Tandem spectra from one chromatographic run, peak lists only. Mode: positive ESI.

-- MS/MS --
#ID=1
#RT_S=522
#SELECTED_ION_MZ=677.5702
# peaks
123.0056,1
142.9024,1
195.0739,1
198.9367,1
211.0709,1
251.1040,1
267.0698,1
268.2415,1
277.1242,1
296.2812,1
311.1313,1
317.1536,1
355.0680,2
469.1515,1
505.3947,1
565.1251,1
635.2061,1
675.3461,1
675.3917,1
675.5780,2
675.9782,1
677.5708,100

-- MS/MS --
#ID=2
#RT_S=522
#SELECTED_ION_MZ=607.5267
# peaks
118.0823,1
221.0937,1
237.1246,1
316.9138,1
318.8985,1
551.1074,1
561.9122,1
562.9209,1
565.1237,11
566.1309,3
567.1287,2
577.9308,1
579.9238,3
580.9290,1
581.9290,2
589.4748,1
604.3107,1
605.3494,1
605.4191,2
605.5303,2
607.5273,100

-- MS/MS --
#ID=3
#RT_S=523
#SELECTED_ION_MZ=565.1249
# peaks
258.9771,1
318.9061,1
355.9157,1
436.9633,7
437.9695,3
438.9653,1
469.9568,1
562.3981,1
563.1047,3
565.1248,100

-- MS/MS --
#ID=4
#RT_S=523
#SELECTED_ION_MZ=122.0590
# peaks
79.0091,14
80.0104,3
81.0235,7
94.0237,3
95.0076,6
105.0039,9
106.0249,40
107.0325,12
108.0350,6
120.0423,11
122.0581,100

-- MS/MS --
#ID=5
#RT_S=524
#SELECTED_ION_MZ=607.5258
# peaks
436.9667,2
437.9705,1
551.1060,5
563.1143,1
565.1243,54
566.1258,12
567.1268,6
568.1238,2
605.4261,1
607.5261,100

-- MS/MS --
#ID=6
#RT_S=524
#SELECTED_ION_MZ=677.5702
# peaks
132.1024,1
268.2477,1
322.2960,1
551.1090,3
565.1249,6
566.1306,1
579.1428,1
593.1558,2
635.2038,2
675.3652,1
675.4272,1
675.5596,1
677.5697,100

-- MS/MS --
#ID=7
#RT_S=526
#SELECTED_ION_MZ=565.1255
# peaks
82.8974,2
90.9329,10
104.9519,39
166.9806,2
172.9490,28
186.9675,80
240.9450,7
247.9000,2
254.9619,29
257.0616,3
268.2442,19
268.9789,29
269.2485,4
298.3264,2
323.1469,2
325.1420,3
357.1383,2
436.9659,6
437.9665,6
481.2601,3
562.3925,4
562.4990,4
563.1054,4
563.2800,6
563.5031,7
565.1254,100

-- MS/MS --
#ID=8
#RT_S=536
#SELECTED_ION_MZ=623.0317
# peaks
125.9541,5
254.9626,6
268.2456,10
289.9248,6
296.2770,13
324.3160,5
329.9477,4
331.9369,8
333.9308,4
349.9471,5
351.9483,7
353.9422,5
373.9497,4
393.9624,19
413.9655,13
414.9559,4
415.9610,11
455.9821,14
457.9817,7
475.9901,9
477.9862,28
478.9846,5
519.9965,4
540.0020,97
541.0031,12
558.0145,35
559.0118,4
623.0317,100

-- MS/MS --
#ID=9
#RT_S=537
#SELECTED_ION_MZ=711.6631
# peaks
131.0281,4
172.9520,3
259.9429,3
296.2787,100
297.2816,33
298.2847,3
322.2912,4
324.3129,29
325.3204,11
357.0827,3
385.1714,3
388.3354,3
523.4704,3
711.6727,5

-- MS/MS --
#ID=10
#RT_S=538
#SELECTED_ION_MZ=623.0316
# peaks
247.9124,3
267.9273,4
268.2460,4
269.9159,5
289.9266,7
291.9229,5
296.2804,5
309.9400,5
331.9386,7
333.9337,4
351.9464,9
353.9481,5
373.9516,5
393.9616,21
395.9568,6
411.9709,3
413.9705,13
415.9662,14
455.9800,19
457.9772,5
475.9891,19
477.9827,34
478.9900,5
540.0033,95
541.0053,13
558.0128,34
623.0323,100

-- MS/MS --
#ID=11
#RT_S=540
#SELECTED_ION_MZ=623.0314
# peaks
204.9480,4
289.9271,4
331.9399,10
351.9473,7
353.9475,4
393.9613,17
413.9670,10
415.9643,11
455.9809,14
457.9770,5
475.9874,15
477.9828,27
540.0038,90
541.0062,10
558.0150,29
559.0155,5
623.0323,100

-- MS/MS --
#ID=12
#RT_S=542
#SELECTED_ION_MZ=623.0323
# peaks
125.9554,4
287.9318,4
289.9277,5
331.9395,12
351.9476,8
393.9601,15
413.9674,11
415.9627,11
455.9811,17
457.9744,5
475.9882,17
477.9836,34
478.9856,4
540.0029,83
541.0070,11
558.0138,28
623.0320,100

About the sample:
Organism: Pseudo-nitzschia multistriata
MS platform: impact HD
Study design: and exo-metabolomes of different Pseudo-nitzschia multistriata diatom strains were profiled by LC-MS/MS. Cell pellets (endometabolome) and culture medium extracts (exometabolome) from many strains were analysed, together with medium blanks and QC runs.
Extract: methanol; C18 solid phase extraction
Material: culture supernatant (exometabolome)
Dataset: Pseudo-nitzschia multistriata
Keywords: Pseudo-nitzschia, Natural Products, Endometabolome, Exometabolome
